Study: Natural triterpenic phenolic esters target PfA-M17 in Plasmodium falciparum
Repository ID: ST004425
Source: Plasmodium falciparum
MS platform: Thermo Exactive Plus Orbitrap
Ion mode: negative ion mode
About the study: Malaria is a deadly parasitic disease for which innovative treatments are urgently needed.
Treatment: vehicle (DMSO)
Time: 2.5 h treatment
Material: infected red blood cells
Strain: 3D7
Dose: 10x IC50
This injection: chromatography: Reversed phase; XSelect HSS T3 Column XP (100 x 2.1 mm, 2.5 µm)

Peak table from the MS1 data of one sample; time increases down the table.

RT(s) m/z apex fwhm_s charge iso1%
1249 373.262 1.0e6 8 1 22
1249 413.374 8.5e5 10 1 27
1249 380.280 7.3e5 7 - -
1249 455.348 1.3e6 12 1 25
1249 397.226 7.3e5 5 - -
1250 481.327 2.7e6 5 1 29
1250 414.285 9.1e5 12 1 20
1250 457.283 7.9e5 5 1 22
1250 335.241 5.8e5 5 - -
1250 327.265 4.6e5 16 - -
1250 359.254 4.1e6 5 1 18
1250 392.244 1.1e6 5 1 24
1250 447.335 8.4e5 15 - -
1250 656.521 4.9e5 6 1 34
1251 337.286 1.6e6 12 1 21
1251 445.306 1.5e6 5 1 29
1251 458.315 5.8e5 9 - -
1252 412.270 3.6e6 5 1 23
1252 653.521 1.3e6 4 1 37
1252 404.268 1.1e6 6 1 19
1252 456.343 6.1e5 7 1 27
1253 346.240 2.7e6 5 1 15
1253 390.247 2.1e6 5 - -
1253 389.251 1.0e6 5 - -
1253 569.452 6.7e5 4 1 31
1253 407.327 2.2e6 19 1 28
1253 451.317 1.4e6 25 1 28
1253 692.557 6.5e5 5 1 42
1254 453.332 2.8e6 7 1 28
1254 481.400 1.5e6 6 1 30
1254 324.254 6.3e5 9 - -
1254 596.572 5.0e5 6 1 39
1254 447.307 1.3e6 6 - -
1254 482.359 7.7e5 10 1 30
1255 269.223 1.1e6 5 - -
1255 619.287 8.5e5 5 1 33
1255 595.288 4.3e5 6 - -
1255 429.332 2.6e6 5 1 24
1255 342.264 2.5e6 6 1 19
1255 443.304 2.3e6 6 1 32
